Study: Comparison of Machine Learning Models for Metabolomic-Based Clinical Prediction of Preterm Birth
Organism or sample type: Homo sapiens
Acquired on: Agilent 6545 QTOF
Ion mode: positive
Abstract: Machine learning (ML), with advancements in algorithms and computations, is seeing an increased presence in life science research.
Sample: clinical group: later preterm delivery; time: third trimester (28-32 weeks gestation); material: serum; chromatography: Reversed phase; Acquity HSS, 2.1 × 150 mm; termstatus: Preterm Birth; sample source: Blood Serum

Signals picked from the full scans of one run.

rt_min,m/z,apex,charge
4.32,505.221,9.5e2,-
4.32,418.229,7.4e2,-
4.32,254.174,7.1e2,-
4.32,574.357,7.0e2,-
4.32,522.211,6.1e2,-
4.32,227.103,3.1e3,2
4.32,781.444,2.5e3,-
4.32,862.495,2.1e3,-
4.32,453.207,1.3e3,-
4.33,202.180,1.2e3,-
4.34,922.524,3.0e3,1
4.34,876.486,1.4e3,-
4.34,376.906,2.0e3,-
4.34,242.211,8.1e2,-
4.35,744.320,4.2e3,2
4.35,583.199,3.9e3,1
4.35,376.655,2.6e3,-
4.35,386.203,1.2e3,-
4.35,214.106,1.0e3,-
4.35,420.257,6.5e2,2
4.35,501.871,4.2e3,3
4.35,489.222,3.3e3,3
4.35,752.302,1.5e3,2
4.35,755.311,1.1e3,2
4.35,779.432,9.1e2,1
4.35,377.163,8.6e2,-
4.36,197.078,3.2e3,-
4.36,154.086,2.6e3,-
4.36,190.159,6.8e2,-
4.36,391.192,3.9e3,1
4.36,400.218,1.3e3,1
4.36,386.237,1.1e3,-
4.37,879.500,3.8e3,1
4.37,196.094,3.7e3,-
4.37,301.124,3.3e3,1
4.37,114.091,1.4e3,-
4.37,782.447,1.0e3,1
4.37,583.309,8.8e2,-
4.37,419.756,1.2e3,-
4.37,179.067,7.7e2,-
4.37,255.242,6.3e2,-
4.38,333.150,3.1e3,1
4.38,120.055,8.9e2,-
4.38,243.120,6.4e2,-
4.38,877.486,6.2e2,-
4.39,213.109,2.7e3,-
4.39,217.097,9.4e2,-
4.39,427.753,8.3e2,2
4.39,209.078,4.0e3,1
4.39,253.104,2.6e3,1
4.39,816.459,1.2e3,1
4.39,166.123,9.1e2,-
4.39,430.746,6.5e2,-
4.40,446.257,1.1e3,-
4.40,721.388,7.8e2,-
4.40,506.778,7.0e2,-
4.41,377.176,1.8e3,1
4.41,161.057,1.2e3,-
4.41,473.195,1.1e3,-
4.41,303.166,9.2e2,-
4.41,284.146,8.6e2,-
4.41,764.436,2.1e3,-
4.41,235.070,1.0e3,-
4.42,239.088,2.2e3,-
4.42,739.329,1.5e3,2
4.42,521.255,1.5e3,1
4.42,620.339,9.0e2,-
4.43,223.093,2.9e3,1
4.43,609.789,2.2e3,2
4.43,183.101,6.9e2,-
4.44,172.133,7.3e2,-
4.44,111.116,6.7e2,-
4.44,263.114,1.3e3,3
4.44,663.381,1.1e3,-
4.45,447.182,1.8e3,1
4.45,516.757,1.6e3,2
4.45,467.244,1.3e3,1
4.45,394.167,1.2e3,2
4.45,255.120,1.1e3,-
4.45,283.114,8.5e2,-
4.45,609.343,7.5e2,-
4.45,666.380,7.2e2,-
4.45,497.773,6.9e2,-
4.46,746.418,1.3e3,1
4.46,475.289,1.3e3,-
4.46,585.309,9.1e2,1
4.46,275.136,3.9e3,1
4.46,258.131,9.1e2,-
4.47,193.083,4.3e3,1
4.47,989.565,4.2e3,1
4.47,459.278,3.0e3,1
4.47,973.563,1.6e3,1
4.47,257.099,3.7e3,1
4.47,892.512,1.8e3,1
4.47,209.115,1.1e3,-
4.47,549.247,9.8e2,1
4.47,506.276,9.3e2,-
4.47,987.559,8.1e2,1
4.47,475.791,7.7e2,-
4.47,217.105,7.5e2,-
4.47,480.240,6.6e2,-
4.48,249.116,1.5e3,2
4.48,285.129,1.1e3,-
4.48,494.273,7.4e2,-
4.48,497.234,6.8e2,-
4.48,874.502,3.4e3,1
4.48,207.098,1.4e3,-
4.48,486.280,9.4e2,-
4.49,627.224,1.8e3,1
4.49,254.174,7.7e2,-
4.49,890.502,7.4e2,-
4.50,240.180,3.9e3,1
4.50,174.127,3.1e3,1
4.50,223.153,1.4e3,-
4.50,331.171,1.0e3,-
4.50,241.104,2.3e3,-
4.50,363.197,1.7e3,1
4.50,185.128,1.1e3,-
4.50,402.267,7.1e2,-
4.51,254.135,1.1e3,-
4.51,175.078,9.7e2,-
4.51,927.527,7.8e2,-
4.51,386.237,1.9e3,1
4.51,373.145,1.0e3,-
4.52,120.080,1.6e3,-
4.52,561.810,1.1e3,2
4.52,344.193,9.2e2,-
4.52,848.487,2.1e3,1
4.52,194.115,9.0e2,-
4.52,542.314,6.3e2,-
4.53,553.308,1.1e3,-
4.53,375.160,6.1e2,-
4.54,567.330,1.3e3,-
4.54,530.823,1.3e3,2
4.54,541.814,9.1e2,-
4.54,617.846,7.3e2,-
4.55,511.284,1.3e3,1
4.55,731.407,8.1e2,-
4.55,517.220,7.0e2,-
4.55,205.083,6.7e2,-
4.55,560.806,6.1e2,-
4.55,552.806,1.3e3,-
4.55,490.286,6.7e2,-
4.55,123.044,6.3e2,-
4.56,565.282,1.6e3,1
4.56,549.808,6.1e2,2
4.56,985.570,2.2e3,1
4.56,608.339,1.8e3,2
4.56,312.201,7.7e2,-
4.56,857.486,7.6e2,-
4.57,435.218,2.2e3,1
4.57,170.117,1.8e3,-
4.57,959.554,1.5e3,1
4.57,317.156,1.0e3,-
4.57,248.124,1.0e3,-
4.57,629.335,7.7e2,-
4.57,188.128,7.2e2,-
4.57,253.141,6.7e2,-
4.57,386.203,3.1e3,1
4.57,294.690,1.4e3,2
4.57,269.098,1.2e3,-
4.57,224.127,6.6e2,-
4.57,142.122,6.4e2,-
4.58,588.373,4.1e3,1
4.58,129.091,2.8e3,-
4.58,229.105,2.1e3,1
4.58,313.664,1.2e3,2
4.58,240.156,1.1e3,-
4.59,566.329,3.8e3,-
4.59,377.177,1.1e3,-
4.59,421.203,1.0e3,-
4.60,211.094,3.1e3,1
4.60,358.208,1.2e3,1
4.60,617.344,1.2e3,-
4.60,586.357,1.1e3,-
4.60,348.169,9.4e2,-
4.60,196.096,8.2e2,-
4.61,257.135,1.6e3,-
4.61,503.304,1.3e3,-
4.61,271.128,9.9e2,-
4.61,491.208,7.9e2,-
4.61,283.162,6.4e2,-
4.61,205.093,1.6e3,-
4.61,616.341,7.0e2,-
4.62,671.250,7.0e2,-
4.62,199.131,6.6e2,-
4.62,449.197,3.7e3,1
4.62,255.120,2.6e3,1
4.62,402.234,2.3e3,1
4.62,117.549,2.1e3,-
4.62,586.859,6.5e2,-
4.62,777.447,6.1e2,-
4.63,150.089,1.7e3,-
4.63,239.070,1.2e3,-
4.63,193.083,2.9e3,-
4.63,930.547,2.3e3,-
4.63,104.043,9.1e2,-
4.63,211.143,8.6e2,-
4.63,58.065,7.2e2,-
4.63,138.062,6.3e2,-
